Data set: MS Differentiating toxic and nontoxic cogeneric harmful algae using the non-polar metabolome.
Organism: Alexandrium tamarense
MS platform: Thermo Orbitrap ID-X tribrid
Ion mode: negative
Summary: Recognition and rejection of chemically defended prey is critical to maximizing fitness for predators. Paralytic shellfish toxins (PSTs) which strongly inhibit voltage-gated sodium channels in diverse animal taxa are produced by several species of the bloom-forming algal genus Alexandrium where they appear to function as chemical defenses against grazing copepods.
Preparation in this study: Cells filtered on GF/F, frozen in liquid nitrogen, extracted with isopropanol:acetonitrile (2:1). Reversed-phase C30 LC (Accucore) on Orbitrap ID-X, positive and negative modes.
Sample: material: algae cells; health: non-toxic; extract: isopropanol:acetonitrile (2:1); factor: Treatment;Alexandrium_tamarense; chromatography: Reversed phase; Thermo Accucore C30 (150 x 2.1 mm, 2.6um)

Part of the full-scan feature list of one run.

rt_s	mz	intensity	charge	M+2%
331	949.563	1.0e5	1	-
331	947.678	9.4e4	1	-
331	501.036	8.4e4	-	-
331	569.022	8.1e4	-	-
331	785.603	1.3e5	1	-
331	437.023	1.2e5	-	-
332	293.176	2.2e5	1	-
332	242.987	1.0e5	-	-
332	854.558	9.5e4	1	-
332	294.950	9.1e4	-	-
333	248.961	2.1e5	-	-
333	533.043	7.8e4	-	-
333	355.019	1.4e5	-	-
333	405.017	1.3e5	-	-
333	473.005	8.1e4	-	-
333	369.035	7.4e4	-	-
334	884.564	1.4e5	1	-
334	368.998	7.7e4	-	-
334	300.992	7.7e4	-	-
334	385.010	7.6e4	-	-
334	433.012	7.4e4	-	-
334	236.996	7.4e4	-	-
334	1035.532	2.4e5	1	24
334	291.008	1.4e5	-	-
334	212.911	1.2e5	-	-
334	250.995	9.6e4	-	-
334	619.019	9.3e4	-	-
334	483.009	8.4e4	-	-
334	408.991	8.3e4	-	-
334	305.023	8.1e4	-	-
334	401.005	7.6e4	-	-
335	299.099	2.9e5	-	-
335	1009.555	1.2e5	1	-
335	268.986	8.7e4	-	-
335	209.004	7.7e4	-	-
335	579.027	7.7e4	-	-
335	696.471	1.6e5	-	-
335	987.543	1.2e5	-	-
335	529.031	7.6e4	-	-
336	691.500	4.0e5	1	-
336	1153.942	3.7e5	1	34
336	970.545	1.8e5	1	-
336	789.565	1.6e5	1	-
336	645.495	1.2e5	1	-
336	397.889	1.2e5	-	-
336	1152.946	9.0e4	-	-
336	273.017	9.0e4	-	-
336	601.029	8.8e4	-	-
336	403.001	7.6e4	-	-
336	259.002	1.4e5	-	-
336	745.610	1.0e5	1	-
336	419.032	9.1e4	-	-
336	383.014	7.9e4	-	-
336	333.018	7.7e4	-	-
337	1088.664	2.5e5	1	-
337	970.563	1.4e5	1	25
337	1156.652	1.1e5	-	-
337	551.033	9.2e4	-	-
337	787.594	8.7e4	-	-
338	1010.648	8.6e4	1	-
338	610.541	1.2e5	-	-
338	1930.374	9.1e4	1	-
338	173.436	7.5e4	-	-
339	942.661	2.8e5	1	30
339	997.693	9.5e4	1	-
339	1860.380	4.9e5	1	82
339	583.038	8.2e4	-	-
340	465.018	8.1e4	-	-
340	654.500	1.8e5	1	-
340	1928.367	9.4e4	1	-
340	505.011	9.2e4	-	-
340	1121.695	8.4e4	1	-
340	847.538	7.6e4	-	-
340	180.989	7.5e4	-	-
341	682.563	3.4e5	1	-
341	1006.003	3.2e5	1	21
341	987.561	9.7e4	-	-
341	449.023	9.5e4	-	-
341	703.495	9.4e4	-	-
341	1067.671	8.0e4	-	-
341	1205.974	7.4e4	-	-
341	830.592	3.0e5	1	-
341	387.026	1.1e5	-	-
341	241.011	9.1e4	-	-
341	435.007	9.0e4	-	-
342	1247.311	2.5e5	1	-
342	351.008	8.6e4	-	-
343	639.477	4.4e5	1	-
343	515.472	3.4e5	1	30
343	591.404	3.3e5	1	-
343	590.408	1.7e5	-	-
343	542.492	1.3e5	-	-
343	595.542	1.0e5	-	-
343	276.992	1.0e5	-	-
343	781.543	8.9e4	-	-
343	194.989	8.2e4	-	-
343	248.961	7.6e4	-	-
343	1464.042	4.3e5	1	69
343	565.405	4.0e5	1	-
343	777.600	3.8e5	1	17
